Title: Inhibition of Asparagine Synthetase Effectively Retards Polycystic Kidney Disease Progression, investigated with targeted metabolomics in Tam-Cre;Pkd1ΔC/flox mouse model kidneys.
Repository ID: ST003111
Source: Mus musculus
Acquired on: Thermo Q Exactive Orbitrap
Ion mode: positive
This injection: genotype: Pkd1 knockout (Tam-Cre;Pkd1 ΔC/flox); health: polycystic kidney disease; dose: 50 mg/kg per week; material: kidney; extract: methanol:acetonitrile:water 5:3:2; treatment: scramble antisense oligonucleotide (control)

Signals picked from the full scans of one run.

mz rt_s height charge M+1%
271.894 228 4.5e5 - -
84.081 228 4.5e5 - -
92.006 228 4.4e5 - -
176.492 228 4.4e5 - -
332.911 228 4.3e5 - -
286.892 228 4.0e5 - -
327.919 228 3.9e5 - -
307.900 228 3.6e5 - -
160.984 228 3.5e5 - -
152.047 228 3.5e5 - -
399.267 228 3.1e5 - -
492.714 228 3.1e5 - -
113.515 228 2.8e5 - -
157.988 228 2.7e5 - -
210.013 228 2.6e5 - -
271.106 228 2.5e5 - -
158.972 228 2.4e5 - -
153.959 228 2.4e5 - -
326.937 228 2.4e5 - -
434.297 228 2.2e5 - -
789.620 228 2.0e5 - -
108.023 228 1.2e6 - -
153.993 228 1.1e6 - -
112.967 228 1.0e6 - -
95.044 228 9.5e5 - -
438.298 228 9.2e5 1 34
784.576 228 8.2e5 - -
175.492 228 6.5e5 - -
118.028 228 6.3e5 - -
94.546 228 5.7e5 - -
150.996 228 5.7e5 - -
196.994 228 5.6e5 - -
402.263 228 5.5e5 - -
342.278 228 5.3e5 - -
119.515 228 5.2e5 - -
491.714 228 4.6e5 - -
96.515 228 4.5e5 - -
130.035 228 4.2e5 - -
420.251 228 4.2e5 - -
129.525 228 3.8e5 - -
83.536 228 3.6e5 - -
812.611 228 3.5e5 - -
766.538 228 3.5e5 - -
417.750 228 3.2e5 - -
410.733 228 3.1e5 - -
736.577 228 3.1e5 - -
118.029 228 2.7e5 - -
380.241 228 2.6e5 - -
197.992 228 2.6e5 - -
769.593 228 2.4e5 - -
795.609 228 1.9e5 - -
167.013 228 1.5e6 - -
431.756 228 1.3e6 2 51
409.724 228 1.3e6 - -
154.967 228 1.2e6 - -
352.291 228 8.7e5 2 40
131.023 228 8.3e5 - -
224.012 228 7.7e5 - -
478.329 228 7.3e5 - -
117.025 228 7.2e5 - -
119.514 228 7.0e5 - -
131.022 228 6.3e5 - -
435.758 228 6.0e5 2 51
150.988 228 4.1e5 - -
425.252 228 4.1e5 - -
271.916 228 3.9e5 - -
421.277 228 3.3e5 - -
169.984 228 3.2e5 - -
313.929 228 3.0e5 - -
706.539 228 2.9e5 - -
403.743 228 2.5e5 - -
193.999 228 2.4e5 - -
237.020 228 2.3e5 - -
261.465 228 2.0e5 - -
432.764 228 1.4e6 2 48
125.986 228 1.2e6 - -
161.494 228 1.0e6 - -
131.035 228 8.7e5 - -
117.026 228 8.4e5 - -
117.028 228 7.9e5 - -
378.243 228 7.6e5 - -
410.762 228 7.6e5 - -
127.972 228 7.0e5 - -
165.983 228 7.0e5 - -
442.748 228 6.9e5 1 40
397.724 228 6.8e5 2 46
402.735 228 4.8e5 1 41
415.763 228 4.7e5 - -
422.762 228 3.9e5 - -
371.264 228 3.9e5 - -
397.263 228 3.8e5 - -
566.382 228 3.5e5 - -
169.997 228 3.5e5 - -
445.765 228 3.4e5 - -
423.769 228 3.4e5 - -
115.527 228 3.4e5 - -
118.017 228 3.2e5 - -
105.516 228 2.9e5 - -
393.740 228 2.9e5 - -
124.978 228 2.9e5 - -
744.555 228 2.8e5 - -
751.547 228 2.6e5 - -
155.975 228 2.6e5 - -
155.987 228 2.4e5 - -
104.031 228 2.3e5 - -
99.012 229 1.6e6 - -
138.995 229 1.4e6 - -
168.999 229 9.1e5 - -
411.740 229 8.7e5 2 53
99.011 229 7.0e5 - -
96.011 229 6.4e5 - -
701.560 229 5.6e5 - -
191.001 229 5.5e5 - -
610.372 229 4.9e5 - -
163.984 229 3.8e5 - -
449.726 229 3.5e5 - -
203.081 229 3.4e5 - -
203.022 229 3.2e5 - -
732.554 229 3.2e5 - -
421.765 229 3.0e5 - -
792.554 229 2.4e5 - -
101.071 229 2.3e5 - -
399.234 229 1.9e5 - -
178.991 229 1.4e6 - -
300.633 229 1.4e6 2 35
407.756 229 1.3e6 2 54
420.764 229 1.2e6 2 53
464.314 229 7.4e5 1 31
193.504 229 6.1e5 - -
389.727 229 6.0e5 2 55
125.964 229 5.8e5 - -
433.298 229 4.9e5 - -
422.732 229 4.8e5 2 63
166.991 229 4.5e5 - -
379.251 229 4.4e5 - -
740.523 229 4.2e5 1 54
424.766 229 3.9e5 - -
259.620 229 3.8e5 - -
301.631 229 3.7e5 - -
411.758 229 3.4e5 - -
152.489 229 3.0e5 - -
429.213 229 2.7e5 - -
349.596 229 2.6e5 - -
762.593 229 2.4e5 - -
496.340 229 2.0e5 - -
128.970 229 2.0e5 - -
422.751 229 1.9e5 - -
202.509 229 1.8e5 - -
415.261 229 1.2e6 1 16
410.226 229 5.0e5 - -
378.744 229 4.5e5 - -
443.249 229 4.3e5 2 64
169.002 229 4.1e5 - -
289.631 229 3.5e5 - -
503.713 229 2.3e5 - -
279.647 229 2.2e5 - -
417.740 229 2.2e5 - -
404.244 229 1.9e5 - -
288.633 230 8.4e5 - -
398.766 230 3.6e5 - -
119.029 230 3.4e5 - -
286.635 230 3.3e5 - -
98.016 230 3.2e5 - -
274.625 230 3.0e5 - -
102.536 230 7.0e5 - -
494.324 230 6.2e5 - -
385.724 230 3.1e5 - -
87.510 230 1.8e5 - -
110.542 230 3.7e5 - -
143.997 230 1.9e5 - -
230.140 230 1.6e5 - -
269.211 230 1.3e5 - -
401.245 230 1.1e5 - -
167.013 231 7.5e5 - -
131.023 231 3.0e5 - -
116.071 231 1.8e5 - -
139.018 231 1.5e5 - -
102.128 231 1.0e5 - -
85.076 231 4.0e5 - -
104.542 231 1.6e5 - -
113.518 231 1.5e5 - -
89.003 231 1.4e5 - -
105.516 231 1.1e5 - -
596.356 231 2.3e5 - -
70.013 231 2.0e5 - -
330.675 231 1.7e5 - -
332.911 231 1.2e5 - -
524.371 232 7.8e5 1 29
201.975 232 2.8e5 - -
78.500 232 1.7e5 - -
121.065 232 1.2e5 - -
163.991 232 1.5e6 - -
310.162 232 8.8e5 2 33
143.959 233 3.4e5 - -
415.171 233 3.1e5 - -
113.029 233 2.3e5 - -
234.957 233 1.5e5 - -
104.522 233 8.7e4 - -
429.213 233 2.0e5 - -
325.641 233 1.7e5 - -
